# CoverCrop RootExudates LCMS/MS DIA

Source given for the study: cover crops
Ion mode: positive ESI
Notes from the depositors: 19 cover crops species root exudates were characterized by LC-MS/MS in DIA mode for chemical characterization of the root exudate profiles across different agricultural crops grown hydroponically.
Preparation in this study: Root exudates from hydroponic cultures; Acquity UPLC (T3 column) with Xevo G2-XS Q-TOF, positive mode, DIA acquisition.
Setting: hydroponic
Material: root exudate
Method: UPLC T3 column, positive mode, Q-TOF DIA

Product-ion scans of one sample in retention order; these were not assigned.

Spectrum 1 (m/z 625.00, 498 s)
strong (>30%): 497.237 411.200 401.173 288.160
medium (5-30%): 513.235 485.252 412.203 402.176 337.107 279.094 210.086 208.170 201.047 84.960

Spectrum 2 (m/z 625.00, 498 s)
strong (>30%): 497.236 411.199 401.172
medium (5-30%): 513.232 498.240 485.252 412.203 337.109 288.160 279.094 210.087 201.047 91.054 84.960

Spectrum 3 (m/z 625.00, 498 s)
strong (>30%): 497.237 411.199
medium (5-30%): 498.240 485.250 423.199 412.203 401.172 343.136 315.156 288.160 279.094 210.087 201.047 84.960

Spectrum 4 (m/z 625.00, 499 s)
strong (>30%): 497.236 411.199
medium (5-30%): 557.261 498.240 485.251 423.201 412.203 315.157 288.161 279.094 210.086 201.046 163.111 84.960

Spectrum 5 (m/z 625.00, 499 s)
strong (>30%): 497.235 411.198
medium (5-30%): 557.259 498.239 485.250 423.199 412.202 315.156 279.094 210.087 201.046 163.112 91.055 84.960

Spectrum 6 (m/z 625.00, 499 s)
strong (>30%): 497.236 411.199
medium (5-30%): 557.261 513.230 498.239 423.201 412.202 381.224 343.134 315.156 279.094 210.086 201.047 84.960

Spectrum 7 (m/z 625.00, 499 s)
strong (>30%): 497.236 411.199
medium (5-30%): 557.262 498.240 423.200 417.282 412.203 343.133 335.220 315.157 279.094 210.086 201.047 84.960

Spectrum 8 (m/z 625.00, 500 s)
strong (>30%): 497.236 411.200
medium (5-30%): 557.261 498.239 423.200 417.280 412.203 343.132 335.220 315.155 279.094 210.087 201.047 84.960

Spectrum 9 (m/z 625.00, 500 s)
strong (>30%): 497.237 411.200 210.086
medium (5-30%): 557.261 513.229 498.241 423.201 417.280 412.203 343.134 337.115 279.093 201.047 84.960

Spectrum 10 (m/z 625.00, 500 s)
strong (>30%): 497.236 411.200 279.093 210.087 201.046 84.960
medium (5-30%): 578.330 513.232 498.240 417.282 343.133 337.115 207.067 91.054

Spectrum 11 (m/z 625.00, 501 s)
strong (>30%): 497.235 411.199 210.087
medium (5-30%): 578.331 513.232 498.240 417.281 351.179 343.133 337.115 279.094 265.108 201.047 84.960

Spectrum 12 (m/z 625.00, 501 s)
strong (>30%): 497.236 411.200 210.086
medium (5-30%): 578.330 513.230 498.240 351.180 343.131 279.094 265.108 207.067 201.047 110.034 84.960
